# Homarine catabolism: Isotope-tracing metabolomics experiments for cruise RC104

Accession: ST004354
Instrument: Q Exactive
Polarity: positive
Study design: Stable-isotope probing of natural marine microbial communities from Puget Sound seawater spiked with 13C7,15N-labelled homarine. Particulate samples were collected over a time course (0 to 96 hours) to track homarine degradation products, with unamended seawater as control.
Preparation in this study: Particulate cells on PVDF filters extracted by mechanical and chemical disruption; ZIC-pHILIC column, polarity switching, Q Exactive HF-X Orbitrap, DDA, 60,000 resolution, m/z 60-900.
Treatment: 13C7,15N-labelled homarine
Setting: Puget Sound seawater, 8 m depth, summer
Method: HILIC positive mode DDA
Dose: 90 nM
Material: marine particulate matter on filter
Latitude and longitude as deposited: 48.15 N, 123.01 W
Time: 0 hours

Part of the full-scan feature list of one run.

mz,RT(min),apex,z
523.895,13.20,1.4e4,-
145.097,13.20,8.4e3,-
188.923,13.20,8.0e3,-
222.952,13.20,6.9e3,-
158.015,13.22,4.2e4,-
340.267,13.22,1.6e4,-
329.964,13.22,8.4e3,-
95.050,13.25,3.8e4,-
173.992,13.25,2.7e4,-
412.947,13.25,1.8e4,-
123.066,13.25,9.5e3,-
123.015,13.25,9.3e3,-
440.116,13.25,8.8e3,-
112.095,13.25,7.6e3,-
88.096,13.25,6.8e3,-
234.133,13.25,6.8e3,-
335.073,13.27,1.4e4,-
352.259,13.27,8.9e3,-
65.027,13.27,7.7e3,-
273.126,13.27,6.9e3,-
190.050,13.27,6.7e3,-
123.100,13.30,3.6e4,-
131.118,13.30,2.1e4,-
179.997,13.30,1.9e4,-
142.048,13.30,1.4e4,-
132.966,13.30,1.3e4,-
303.177,13.30,8.6e3,-
198.128,13.30,8.2e3,-
99.971,13.30,8.1e3,-
232.093,13.32,1.6e4,-
308.990,13.32,1.1e4,-
512.894,13.32,1.1e4,-
114.111,13.32,7.8e3,-
747.830,13.32,6.7e3,-
229.072,13.32,6.5e3,-
190.956,13.34,2.4e4,-
308.116,13.34,1.1e4,-
229.950,13.34,1.1e4,-
128.953,13.34,1.0e4,-
240.142,13.34,7.5e3,-
312.016,13.34,6.8e3,-
163.075,13.37,8.2e3,-
89.060,13.37,8.1e3,-
454.960,13.37,8.0e3,-
647.883,13.39,1.2e4,-
77.039,13.39,1.0e4,-
280.002,13.39,7.2e3,-
83.039,13.39,7.0e3,-
95.050,13.42,3.9e4,-
101.025,13.42,3.9e4,-
99.988,13.42,1.1e4,-
242.996,13.42,8.1e3,-
470.938,13.42,7.4e3,-
114.955,13.44,1.3e4,-
273.253,13.44,8.3e3,-
178.122,13.44,8.2e3,-
519.888,13.44,7.8e3,-
143.066,13.44,6.7e3,-
215.089,13.46,2.0e4,-
525.893,13.46,9.2e3,-
241.999,13.46,6.7e3,-
453.974,13.48,1.4e4,-
524.896,13.48,1.1e4,-
142.026,13.48,1.1e4,-
319.114,13.48,9.9e3,-
123.066,13.48,9.4e3,-
164.128,13.48,8.9e3,-
140.017,13.48,7.7e3,-
344.955,13.48,7.3e3,-
120.033,13.48,6.8e3,-
671.863,13.48,6.6e3,-
183.033,13.51,1.0e4,-
128.954,13.51,1.0e4,-
219.047,13.51,9.8e3,-
137.056,13.51,9.0e3,-
257.153,13.51,7.7e3,-
384.402,13.51,7.3e3,-
229.199,13.51,7.3e3,-
353.981,13.51,7.1e3,-
143.030,13.53,3.8e4,-
315.003,13.53,8.8e3,-
518.891,13.53,6.9e3,-
125.047,13.55,1.0e4,-
128.071,13.55,8.3e3,-
65.027,13.55,7.9e3,-
123.055,13.55,7.8e3,-
243.206,13.55,7.3e3,-
89.060,13.58,8.1e3,-
95.049,13.60,4.2e4,-
96.958,13.60,2.3e4,-
503.911,13.60,1.1e4,-
165.030,13.60,8.5e3,-
224.987,13.60,8.3e3,-
101.028,13.60,7.9e3,-
222.952,13.60,6.9e3,-
130.933,13.63,2.2e4,-
522.202,13.63,1.8e4,-
123.394,13.63,1.4e4,-
217.107,13.63,1.0e4,-
112.051,13.63,1.0e4,-
